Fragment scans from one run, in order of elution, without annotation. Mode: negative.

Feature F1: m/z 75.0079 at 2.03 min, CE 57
{(75.008 100); (51.849 5)}

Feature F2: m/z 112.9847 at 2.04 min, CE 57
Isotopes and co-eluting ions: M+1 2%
{(112.985 4); (68.995 100)}

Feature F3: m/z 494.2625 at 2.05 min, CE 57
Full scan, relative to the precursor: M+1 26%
{(494.265 100); (445.328 27); (219.117 21); (209.947 23); (102.016 21)}

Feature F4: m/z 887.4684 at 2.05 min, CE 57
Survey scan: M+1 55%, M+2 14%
{(887.466 100); (428.743 87); (415.104 93); (260.468 78); (179.458 75); (157.598 82); (86.210 82); (79.688 82); (74.767 74); (69.491 76); (62.664 77)}

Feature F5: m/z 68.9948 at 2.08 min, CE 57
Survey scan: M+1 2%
{(68.995 100); (63.278 5)}

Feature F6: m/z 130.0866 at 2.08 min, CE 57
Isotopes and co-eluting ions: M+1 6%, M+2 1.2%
{(130.087 100); (77.918 6); (51.525 6)}

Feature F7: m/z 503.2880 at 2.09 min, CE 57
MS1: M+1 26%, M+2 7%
{(503.289 100); (206.758 25); (193.786 18); (183.149 29)}

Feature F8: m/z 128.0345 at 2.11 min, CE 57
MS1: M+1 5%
{(128.035 100); (123.951 9); (118.325 8); (112.474 9); (93.602 9); (90.240 10); (79.257 9); (60.037 11)}

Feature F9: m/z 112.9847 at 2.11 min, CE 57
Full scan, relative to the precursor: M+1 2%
{(112.985 4); (68.995 100)}

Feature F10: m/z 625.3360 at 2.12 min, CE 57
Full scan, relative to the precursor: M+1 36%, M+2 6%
{(625.332 100); (480.436 40); (327.222 33); (59.966 30)}

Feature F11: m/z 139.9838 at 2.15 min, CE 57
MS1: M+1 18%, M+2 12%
{(139.984 57); (104.943 6); (95.934 100); (76.022 7)}

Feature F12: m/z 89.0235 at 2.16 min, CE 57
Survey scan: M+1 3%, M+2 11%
{(89.023 100); (55.278 30)}

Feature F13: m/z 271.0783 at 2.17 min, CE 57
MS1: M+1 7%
{(255.580 100); (145.097 96); (129.319 72); (121.387 87); (101.176 76); (81.520 76); (72.013 82); (63.457 76)}

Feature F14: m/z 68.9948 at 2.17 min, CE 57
{(68.995 100); (63.121 5); (57.017 6)}

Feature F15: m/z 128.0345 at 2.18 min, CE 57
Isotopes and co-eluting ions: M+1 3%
{(128.034 100); (84.229 9); (77.346 9); (77.227 8); (74.207 8); (62.453 7)}

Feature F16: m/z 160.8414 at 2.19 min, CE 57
{(160.885 1); (160.841 100); (160.810 2)}

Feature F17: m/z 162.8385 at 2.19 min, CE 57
{(162.877 2); (162.839 100); (162.806 2)}

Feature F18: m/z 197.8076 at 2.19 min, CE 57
{(197.808 75); (162.881 2); (162.838 100); (162.804 2); (160.842 41)}

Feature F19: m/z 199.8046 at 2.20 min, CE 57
{(199.805 100); (195.173 1); (164.880 1); (164.836 88); (164.799 2); (162.838 94); (162.802 1); (134.001 1); (57.089 1)}

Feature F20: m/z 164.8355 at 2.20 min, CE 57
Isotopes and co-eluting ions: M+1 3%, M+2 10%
{(164.836 100); (139.936 1)}

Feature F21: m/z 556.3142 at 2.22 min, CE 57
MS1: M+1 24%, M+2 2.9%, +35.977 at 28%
{(556.314 100); (504.313 12); (484.464 12); (190.147 13); (129.033 12); (90.903 12)}

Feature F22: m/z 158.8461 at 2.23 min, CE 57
{(158.846 100); (140.028 2); (89.044 2); (58.063 2)}

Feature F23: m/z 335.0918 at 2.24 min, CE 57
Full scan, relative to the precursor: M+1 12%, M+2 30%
{(299.146 100); (299.110 72); (193.072 23); (113.035 22); (108.073 13); (84.016 13); (74.023 19)}

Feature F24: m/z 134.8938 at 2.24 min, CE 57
{(134.894 100); (99.925 22); (91.129 1); (67.059 1)}

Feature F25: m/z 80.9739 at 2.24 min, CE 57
{(55.657 100)}

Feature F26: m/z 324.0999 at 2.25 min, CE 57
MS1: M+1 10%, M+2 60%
{(288.121 100); (181.369 95); (102.172 88); (93.608 86); (50.482 67)}

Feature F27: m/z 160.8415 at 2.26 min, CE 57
{(160.882 2); (160.841 100); (160.809 2)}

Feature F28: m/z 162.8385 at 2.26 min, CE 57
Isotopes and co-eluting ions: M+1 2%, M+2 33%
{(162.839 100); (52.079 1)}

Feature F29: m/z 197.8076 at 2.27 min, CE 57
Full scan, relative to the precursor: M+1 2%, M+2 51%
{(197.808 88); (162.878 2); (162.839 100); (162.806 1); (160.842 35)}

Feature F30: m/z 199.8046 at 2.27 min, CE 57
{(199.805 90); (170.057 2); (164.836 85); (164.799 2); (162.881 2); (162.839 100); (162.804 1); (143.939 1); (82.960 1); (57.986 1)}

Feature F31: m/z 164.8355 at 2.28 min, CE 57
{(164.836 100); (148.048 4); (136.101 2); (113.132 2)}

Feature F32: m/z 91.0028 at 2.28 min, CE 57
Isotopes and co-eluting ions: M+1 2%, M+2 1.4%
{(89.182 100); (57.095 82); (55.067 85)}

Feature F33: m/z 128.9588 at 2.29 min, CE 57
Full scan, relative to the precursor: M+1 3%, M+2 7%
{(111.189 100); (90.943 98); (76.942 96); (59.312 87)}

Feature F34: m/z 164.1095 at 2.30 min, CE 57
{(147.044 100); (147.012 2); (145.813 2); (91.054 3); (72.008 31); (56.916 1)}

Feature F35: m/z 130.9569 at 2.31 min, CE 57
{(93.600 95); (93.541 100); (90.577 89); (74.056 89); (66.254 89); (65.708 86)}

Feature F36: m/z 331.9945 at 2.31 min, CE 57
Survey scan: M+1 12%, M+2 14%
{(230.789 16); (164.071 100); (164.058 14); (147.045 31); (133.124 12); (58.079 16)}

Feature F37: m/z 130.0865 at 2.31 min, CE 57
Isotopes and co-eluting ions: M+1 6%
{(130.087 100); (111.051 1)}

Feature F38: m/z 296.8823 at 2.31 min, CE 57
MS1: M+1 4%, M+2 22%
{(208.754 5); (151.814 6); (128.959 100); (50.553 6)}

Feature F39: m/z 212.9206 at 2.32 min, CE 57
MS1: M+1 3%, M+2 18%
{(196.674 16); (158.611 20); (128.959 100); (111.348 15); (71.883 16)}

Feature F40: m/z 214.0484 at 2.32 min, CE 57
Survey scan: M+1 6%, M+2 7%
{(184.072 6); (130.110 2); (130.087 100); (130.058 2); (125.035 3); (113.035 3)}

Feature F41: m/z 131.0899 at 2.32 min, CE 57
{(131.090 100); (116.332 5); (108.462 4); (75.823 5); (75.323 4); (51.746 4)}

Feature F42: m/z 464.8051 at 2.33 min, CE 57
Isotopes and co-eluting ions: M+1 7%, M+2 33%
{(250.034 40); (245.997 32); (135.040 40); (128.959 100); (56.064 30)}

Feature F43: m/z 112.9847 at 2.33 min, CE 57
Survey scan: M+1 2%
{(112.984 4); (87.800 2); (83.536 2); (78.916 2); (78.569 2); (68.995 100)}

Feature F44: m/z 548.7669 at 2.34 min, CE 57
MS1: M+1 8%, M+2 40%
{(538.756 61); (514.110 52); (172.034 63); (128.959 100)}

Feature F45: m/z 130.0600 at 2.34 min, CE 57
{(130.060 100); (64.073 78); (57.926 77); (53.022 79)}

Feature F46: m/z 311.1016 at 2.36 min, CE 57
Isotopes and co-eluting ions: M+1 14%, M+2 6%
{(227.140 100); (179.450 6); (127.783 8); (117.826 6); (62.100 6); (61.596 6)}

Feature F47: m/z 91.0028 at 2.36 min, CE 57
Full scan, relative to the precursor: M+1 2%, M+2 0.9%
{(72.855 95); (72.278 92); (66.910 85); (63.088 100); (56.147 94); (53.244 87)}

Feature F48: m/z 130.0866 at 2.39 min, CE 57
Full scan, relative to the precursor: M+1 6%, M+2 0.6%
{(130.087 100); (54.911 2)}

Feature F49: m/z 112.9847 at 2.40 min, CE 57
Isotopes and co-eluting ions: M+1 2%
{(112.985 4); (74.069 1); (68.995 100); (58.566 1)}

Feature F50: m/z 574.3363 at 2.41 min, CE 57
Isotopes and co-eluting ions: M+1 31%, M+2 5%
{(574.336 100); (356.809 49); (332.064 43); (229.120 43); (134.976 42); (114.055 44)}

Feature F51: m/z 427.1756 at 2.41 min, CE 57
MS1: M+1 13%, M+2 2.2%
{(370.306 42); (247.112 100); (136.077 39); (76.050 40)}

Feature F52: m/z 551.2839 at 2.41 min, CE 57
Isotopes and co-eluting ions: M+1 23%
{(521.556 100); (519.395 81); (166.078 89); (132.938 96); (95.878 73); (86.982 73); (76.042 82); (68.926 73)}

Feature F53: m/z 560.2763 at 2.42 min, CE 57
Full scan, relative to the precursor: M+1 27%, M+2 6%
{(560.278 100); (516.252 81); (402.294 35); (227.141 34); (215.882 31)}

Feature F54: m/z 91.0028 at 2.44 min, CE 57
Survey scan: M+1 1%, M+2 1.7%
{(60.481 100)}

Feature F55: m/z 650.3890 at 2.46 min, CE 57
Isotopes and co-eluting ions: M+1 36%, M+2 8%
{(650.390 100); (458.342 15); (198.125 25); (194.233 14); (180.113 43)}

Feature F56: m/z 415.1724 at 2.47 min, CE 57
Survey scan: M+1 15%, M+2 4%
{(235.109 100); (175.220 80); (164.306 80); (80.260 83); (79.200 79); (72.875 72)}

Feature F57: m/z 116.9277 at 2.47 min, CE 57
{(116.928 100); (100.925 2); (99.925 73); (99.008 2); (73.029 10)}

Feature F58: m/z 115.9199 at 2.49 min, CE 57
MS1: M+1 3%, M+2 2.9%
{(115.920 100); (99.925 83); (74.969 4); (66.010 4)}

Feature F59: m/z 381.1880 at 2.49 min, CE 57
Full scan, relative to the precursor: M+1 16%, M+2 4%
{(201.124 100); (157.135 22); (127.283 8); (111.591 7); (104.889 7); (87.646 8); (79.796 6); (79.434 7)}

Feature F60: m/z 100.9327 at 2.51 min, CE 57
{(100.933 100); (80.670 10); (56.721 10)}

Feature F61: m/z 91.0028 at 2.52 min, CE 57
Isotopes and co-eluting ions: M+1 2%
{(62.673 92); (58.997 88); (58.556 91); (56.987 100)}

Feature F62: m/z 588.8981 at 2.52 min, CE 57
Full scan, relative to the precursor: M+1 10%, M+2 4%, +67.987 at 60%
{(533.466 38); (309.010 36); (248.959 65); (159.989 40); (123.104 37); (112.985 100); (75.083 35)}

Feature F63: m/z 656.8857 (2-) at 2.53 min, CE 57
{(904.030 24); (816.125 24); (398.666 21); (344.318 22); (316.948 43); (248.960 49); (153.609 18); (143.377 17); (133.137 20); (129.922 17); (112.985 100)}

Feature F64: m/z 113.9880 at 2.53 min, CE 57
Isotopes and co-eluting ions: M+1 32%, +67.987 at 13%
{(97.930 100); (58.734 59); (56.838 52); (51.469 55)}

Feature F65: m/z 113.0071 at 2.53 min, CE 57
{(92.716 97); (88.849 99); (75.155 97); (72.766 100); (68.995 97)}

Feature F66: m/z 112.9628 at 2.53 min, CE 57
{(85.747 67); (82.759 69); (77.297 70); (68.995 100); (62.011 66)}

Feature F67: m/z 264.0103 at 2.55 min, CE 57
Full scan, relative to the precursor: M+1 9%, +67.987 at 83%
{(196.023 53); (154.277 6); (128.035 100); (63.162 5); (60.719 5); (57.756 5); (55.744 6)}

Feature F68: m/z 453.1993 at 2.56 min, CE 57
{(453.198 46); (407.256 9); (248.962 46); (213.124 10); (193.937 8); (180.973 25); (128.035 15); (112.985 100)}

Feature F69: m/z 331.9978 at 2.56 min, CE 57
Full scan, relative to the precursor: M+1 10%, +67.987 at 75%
{(196.023 49); (177.040 6); (150.856 6); (128.035 100); (127.853 6); (82.104 6); (76.886 6)}

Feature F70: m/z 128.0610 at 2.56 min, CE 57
{(128.059 100); (82.029 74); (66.918 37)}

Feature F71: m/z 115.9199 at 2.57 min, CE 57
{(115.920 100); (99.925 69); (73.987 2)}

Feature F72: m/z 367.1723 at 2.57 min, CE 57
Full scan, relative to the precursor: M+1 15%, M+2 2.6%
{(250.520 6); (191.444 6); (187.108 100); (143.119 13); (103.376 5); (95.457 5); (78.733 5); (77.273 5); (75.826 5); (62.930 6)}

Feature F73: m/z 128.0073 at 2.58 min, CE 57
{(93.110 51); (85.064 42); (82.029 100)}

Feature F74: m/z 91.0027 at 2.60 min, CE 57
{(84.983 98); (75.853 100); (71.010 91); (61.803 91); (51.234 84)}

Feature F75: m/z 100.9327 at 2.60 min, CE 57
{(100.933 100); (81.992 18)}

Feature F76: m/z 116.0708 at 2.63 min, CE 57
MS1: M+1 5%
{(116.071 72); (99.925 100)}

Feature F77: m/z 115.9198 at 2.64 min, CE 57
{(115.920 100); (99.925 68); (91.030 4); (63.059 4)}

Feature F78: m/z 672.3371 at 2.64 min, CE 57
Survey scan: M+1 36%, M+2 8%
{(672.334 100); (379.194 23); (351.031 21); (276.341 24); (236.235 24); (153.066 30); (92.042 21)}

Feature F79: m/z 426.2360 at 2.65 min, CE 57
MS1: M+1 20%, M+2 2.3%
{(426.236 100); (249.985 6); (180.113 21); (127.050 7); (113.071 10); (69.009 6)}

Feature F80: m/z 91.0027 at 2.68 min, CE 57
{(87.925 91); (84.018 100)}

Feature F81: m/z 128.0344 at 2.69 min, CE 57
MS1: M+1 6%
{(128.034 100); (120.744 5)}

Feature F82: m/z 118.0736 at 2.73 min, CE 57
{(81.039 3); (74.024 100); (72.008 53)}

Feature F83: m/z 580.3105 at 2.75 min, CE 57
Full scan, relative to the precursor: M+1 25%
{(580.307 100); (476.026 26); (206.758 28); (165.003 22)}

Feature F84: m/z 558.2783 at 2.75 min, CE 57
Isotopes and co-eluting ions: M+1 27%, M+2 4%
{(558.278 100); (311.599 25); (200.088 24); (111.742 24); (61.957 25)}

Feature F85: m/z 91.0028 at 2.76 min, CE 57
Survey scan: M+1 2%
{(68.009 95); (57.421 84); (57.249 100)}

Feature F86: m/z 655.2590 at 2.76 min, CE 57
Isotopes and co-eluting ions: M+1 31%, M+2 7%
{(655.261 100); (521.457 19); (334.310 18); (285.126 24); (128.035 25)}

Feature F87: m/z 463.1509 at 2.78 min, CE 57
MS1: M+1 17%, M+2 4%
{(463.148 100); (236.160 24); (202.806 26); (138.883 24); (132.030 32); (128.035 36); (127.050 43); (109.014 26); (72.058 24); (70.091 23); (57.016 30)}

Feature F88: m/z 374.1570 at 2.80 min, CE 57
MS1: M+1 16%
{(374.163 84); (297.934 67); (227.977 70); (146.900 70); (145.061 100); (109.016 100)}

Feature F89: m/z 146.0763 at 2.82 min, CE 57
{(128.035 41); (102.055 100); (85.028 1)}

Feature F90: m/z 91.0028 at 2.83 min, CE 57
{(87.877 100)}

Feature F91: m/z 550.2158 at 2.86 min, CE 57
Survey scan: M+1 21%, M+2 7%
{(550.218 100); (191.687 46); (134.806 54); (95.777 38); (82.619 39); (59.179 47)}

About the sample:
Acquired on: Thermo Q Exactive HF hybrid Orbitrap
This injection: run type: medium control; dose: 20 µM; material: bacterial growth medium; treatment: Scopolaminehydrobromide; medium: Brain Heart Infusion; sample source: bacterial growth media
Study: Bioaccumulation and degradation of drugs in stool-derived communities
